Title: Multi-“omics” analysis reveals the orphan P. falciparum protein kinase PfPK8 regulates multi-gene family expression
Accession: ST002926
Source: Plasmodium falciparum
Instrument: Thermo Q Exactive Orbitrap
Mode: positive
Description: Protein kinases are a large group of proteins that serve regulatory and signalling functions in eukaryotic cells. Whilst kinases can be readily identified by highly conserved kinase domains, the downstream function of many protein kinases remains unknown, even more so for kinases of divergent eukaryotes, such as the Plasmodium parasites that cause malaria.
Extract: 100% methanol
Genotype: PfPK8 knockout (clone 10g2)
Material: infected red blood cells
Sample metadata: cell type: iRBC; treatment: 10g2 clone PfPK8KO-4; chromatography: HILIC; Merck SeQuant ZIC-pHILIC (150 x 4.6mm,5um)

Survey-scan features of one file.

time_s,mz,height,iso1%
871,556.192,1.4e5,-
871,453.277,1.3e5,-
872,271.090,7.2e5,-
872,340.315,2.3e5,-
872,686.345,1.8e5,-
872,384.150,1.5e5,-
872,462.349,1.5e5,-
872,340.717,1.4e5,-
872,497.208,1.3e5,-
872,304.140,1.2e5,-
873,148.041,5.3e5,-
873,412.304,1.5e5,-
874,148.044,6.1e5,-
874,485.199,4.4e5,-
874,422.106,2.0e5,-
874,545.293,1.9e5,-
874,470.321,1.2e5,-
874,228.099,1.2e5,-
875,341.764,7.2e5,-
875,146.165,3.2e5,-
875,326.182,3.1e5,-
875,227.677,2.7e5,-
875,489.115,1.8e5,-
875,188.116,1.6e5,-
875,226.144,1.3e5,-
875,405.210,1.3e5,-
876,347.192,4.2e5,16
876,271.104,4.1e5,-
876,151.097,2.6e5,-
876,342.133,2.5e5,-
876,485.333,2.2e5,-
876,163.595,2.0e5,-
876,453.411,1.8e5,-
876,310.114,1.6e5,-
876,195.122,1.5e5,-
876,302.565,1.4e5,-
876,213.178,1.3e5,-
877,203.052,4.5e5,-
877,320.074,2.3e5,-
877,330.046,2.1e5,-
877,340.805,2.0e5,-
877,269.194,1.4e5,-
878,100.112,2.5e5,-
878,334.259,1.5e5,-
878,97.065,1.3e5,-
878,215.128,1.2e5,-
879,308.065,7.7e5,-
879,178.059,3.1e5,-
879,88.039,3.1e5,-
879,441.159,2.5e5,-
879,216.621,1.5e5,-
879,321.166,1.3e5,-
880,195.080,1.3e6,-
880,419.177,9.5e5,20
880,274.103,9.4e5,-
880,230.096,7.9e5,-
880,270.118,6.1e5,-
880,350.149,5.9e5,-
880,228.179,5.2e5,-
880,195.003,4.9e5,-
880,232.101,3.7e5,-
880,284.127,3.2e5,-
880,267.082,2.0e5,-
880,311.146,2.0e5,-
880,191.066,1.9e5,-
880,276.196,1.8e5,-
880,258.181,1.7e5,-
880,115.075,1.7e5,-
880,145.050,1.5e5,-
880,219.026,1.4e5,-
880,294.206,1.2e5,-
881,173.021,9.9e5,-
881,340.303,5.6e5,-
881,129.066,4.1e5,-
881,412.797,3.6e5,-
881,262.068,2.6e5,-
881,340.204,2.5e5,-
881,285.119,2.1e5,-
881,134.031,2.0e5,-
882,498.256,5.1e5,26
882,630.070,2.5e5,-
882,328.117,2.3e5,-
882,351.251,1.7e5,-
883,157.074,8.8e5,-
883,88.039,6.0e5,-
883,343.306,2.5e5,-
883,86.096,1.9e5,-
883,204.123,1.5e5,-
884,116.034,1.3e6,-
884,156.063,1.2e6,-
884,474.220,5.9e5,28
884,333.177,3.1e5,-
884,249.632,2.2e5,-
884,339.092,2.1e5,-
884,277.731,2.0e5,-
884,882.603,1.7e5,-
884,741.126,8.8e5,27
884,184.041,7.4e5,-
884,526.373,2.6e5,-
884,253.121,2.6e5,-
